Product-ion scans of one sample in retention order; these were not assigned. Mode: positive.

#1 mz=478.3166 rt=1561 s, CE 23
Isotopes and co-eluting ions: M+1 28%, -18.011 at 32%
68.9574	88
149.0455	85
256.2074	92
302.9849	100
356.8962	85
448.6826	86

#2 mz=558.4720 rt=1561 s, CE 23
96.9236	83
98.9874	100
112.9807	97
152.8459	99

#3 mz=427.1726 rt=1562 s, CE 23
60.0274	17
427.1731	100

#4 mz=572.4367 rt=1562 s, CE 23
61.0067	84
67.0694	90
80.9611	84
81.9508	73
201.0690	95
255.9639	100
256.1849	91
278.0894	96

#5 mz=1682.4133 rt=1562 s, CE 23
180.1884	84
330.0536	86
379.5066	89
451.5093	80
457.3191	75
555.5378	83
939.2305	92
943.8997	100
966.0115	89

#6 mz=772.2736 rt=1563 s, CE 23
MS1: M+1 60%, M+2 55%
88.9783	100
111.8542	59
155.8062	64
295.1027	80
548.3796	73

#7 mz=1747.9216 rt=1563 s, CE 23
161.8324	86
232.8393	87
423.5080	81
559.1234	95
682.6666	100

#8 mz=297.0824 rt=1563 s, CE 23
50.7801	81
56.2121	89
60.5086	84
70.2949	83
72.8586	94
82.9921	100
180.5711	86

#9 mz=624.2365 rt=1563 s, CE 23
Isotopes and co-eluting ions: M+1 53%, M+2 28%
66.9210	86
135.9797	77
239.0949	93
317.0943	83
410.7044	83
519.3836	100

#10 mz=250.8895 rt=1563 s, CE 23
73.0448	85
120.1054	96
135.0804	100
212.8116	71

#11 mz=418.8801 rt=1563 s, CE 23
73.9990	86
77.0428	92
89.0850	86
101.0493	91
176.1424	85
183.7948	83
288.3412	82
293.8051	92
296.9727	95
311.7709	86
318.6979	100
331.8535	88
371.0588	88

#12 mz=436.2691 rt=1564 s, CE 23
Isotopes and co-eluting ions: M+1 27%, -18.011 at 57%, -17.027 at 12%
65.0407	89
113.9334	100
162.1825	75
297.8468	86

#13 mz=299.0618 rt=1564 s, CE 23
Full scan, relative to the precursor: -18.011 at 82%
103.9312	90
178.2267	97
196.7885	94
277.2296	100

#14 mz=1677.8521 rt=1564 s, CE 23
161.5990	78
171.2786	75
392.7977	70
610.6332	83
673.8514	80
728.3086	75
836.1205	83
1176.7019	100
1416.9540	81

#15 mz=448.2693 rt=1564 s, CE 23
95.9021	77
113.0953	70
126.1521	84
147.1575	71
150.1035	84
195.0529	77
373.7915	100
433.6804	84

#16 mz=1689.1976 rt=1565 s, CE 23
187.4493	77
213.0788	87
224.2941	84
251.0838	99
300.1175	95
453.5394	100
466.4460	95
517.8254	88
953.9047	96
1140.2582	80
1167.9907	98

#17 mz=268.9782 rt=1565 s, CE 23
123.9601	90
156.1231	90
239.1474	100

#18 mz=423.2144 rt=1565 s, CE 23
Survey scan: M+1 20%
62.8988	7
115.9686	7
171.8620	9
249.8378	7
297.8008	7
346.1182	8
361.9298	8
423.2143	100

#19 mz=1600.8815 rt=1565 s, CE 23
150.5119	91
239.5842	78
310.6416	77
345.4163	87
547.2231	91
807.8646	97
1429.3757	100

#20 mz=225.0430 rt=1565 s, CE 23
67.9650	24
225.0426	100

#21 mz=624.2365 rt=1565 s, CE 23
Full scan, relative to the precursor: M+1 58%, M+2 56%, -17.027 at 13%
190.8490	70
208.9941	78
211.8470	100
275.9011	77

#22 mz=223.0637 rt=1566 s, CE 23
50.7370	25
56.8314	20
59.1958	18
74.4882	19
111.7402	20
118.4845	19
223.0630	100

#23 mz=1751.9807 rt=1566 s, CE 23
156.8839	81
192.2672	86
252.9917	82
416.1284	79
540.3293	100
693.7188	86
741.8519	93
1748.2332	94

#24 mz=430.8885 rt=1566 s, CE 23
279.1019	39
360.0287	41
361.0251	100
402.6959	43
426.9192	35

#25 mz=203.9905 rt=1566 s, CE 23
84.0097	21
201.0690	20
202.0656	28
203.9904	100

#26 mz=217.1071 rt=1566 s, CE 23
92.9996	17
118.0104	14
122.1657	14
155.0700	23
217.1070	100

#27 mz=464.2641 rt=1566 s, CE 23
61.9700	85
119.0861	91
244.8870	100
276.1930	95
301.8875	86
330.6648	83
422.4147	86

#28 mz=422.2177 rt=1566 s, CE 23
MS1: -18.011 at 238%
78.9260	81
79.9513	91
93.0749	97
146.9936	84
175.0712	97
205.9553	87
228.7406	84
314.7770	100
341.0003	90

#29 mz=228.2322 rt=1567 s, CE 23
82.0947	21
97.9407	21
152.0824	19
228.2325	100

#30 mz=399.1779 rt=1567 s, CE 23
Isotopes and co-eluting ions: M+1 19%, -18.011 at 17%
52.9387	3
82.0121	3
82.9272	2
185.7751	2
214.1718	3
295.1740	3
399.1779	100

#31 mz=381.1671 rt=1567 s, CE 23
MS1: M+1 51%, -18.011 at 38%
68.9215	7
171.0012	7
174.9088	7
195.1396	7
208.9235	7
312.8612	11
381.1676	100

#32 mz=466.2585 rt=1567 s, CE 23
83.1173	59
87.8612	50
106.1170	51
202.0655	100

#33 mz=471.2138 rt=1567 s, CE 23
77.8879	24
88.9672	22
107.9757	21
111.9147	21
167.1365	19
305.8716	22
352.2533	23
402.1693	21
471.2152	100

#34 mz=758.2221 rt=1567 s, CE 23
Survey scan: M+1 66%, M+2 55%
111.9811	4
149.0452	10
167.0557	11
167.8240	4
221.0848	14
225.0429	11
239.0950	20
281.0508	27
295.1034	11
299.0618	100
319.9129	5
341.0185	6
355.0699	40
359.0280	42
415.0371	39
429.0881	52
433.0486	4
475.0023	8
503.1075	48
697.6085	4
758.2247	8

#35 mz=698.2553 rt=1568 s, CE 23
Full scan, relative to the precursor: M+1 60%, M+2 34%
76.0894	47
221.0849	81
222.0014	47
239.0943	68
295.1038	80
326.8027	49
344.7881	45
369.1219	100
472.9486	45
502.4911	43

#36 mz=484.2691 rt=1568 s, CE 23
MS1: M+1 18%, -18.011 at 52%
59.9816	79
63.0720	93
199.9436	71
339.9185	79
342.9738	77
438.7383	100

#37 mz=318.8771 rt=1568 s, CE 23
64.9516	93
76.1048	100
193.1054	67
229.2142	91
234.9028	68
257.9930	86

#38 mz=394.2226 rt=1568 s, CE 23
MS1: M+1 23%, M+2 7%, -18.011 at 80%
51.8801	100
60.9612	76
64.6215	80
79.6577	81
158.8668	76
228.4753	85

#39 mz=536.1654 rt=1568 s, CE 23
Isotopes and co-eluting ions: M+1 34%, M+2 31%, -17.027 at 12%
60.9678	18
61.9723	18
124.8853	18
203.0854	100
281.0495	31
299.0617	79
398.9024	18
408.8149	18
415.0361	22
441.8167	21
503.1067	21

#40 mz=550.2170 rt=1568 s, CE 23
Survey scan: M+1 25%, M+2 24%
66.0612	86
104.8544	96
164.8510	94
219.1314	94
233.8144	100
365.0979	93
451.0212	87
483.7090	92

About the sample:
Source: Homo sapiens
Mass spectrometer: Thermo Orbitrap Exploris 240
Time: 72 hours post infection
Strain: HFF-hTERT fibroblasts
Material: cultured fibroblast cells
Treatment: HCMV infection (TB40/E-GFP)
Sample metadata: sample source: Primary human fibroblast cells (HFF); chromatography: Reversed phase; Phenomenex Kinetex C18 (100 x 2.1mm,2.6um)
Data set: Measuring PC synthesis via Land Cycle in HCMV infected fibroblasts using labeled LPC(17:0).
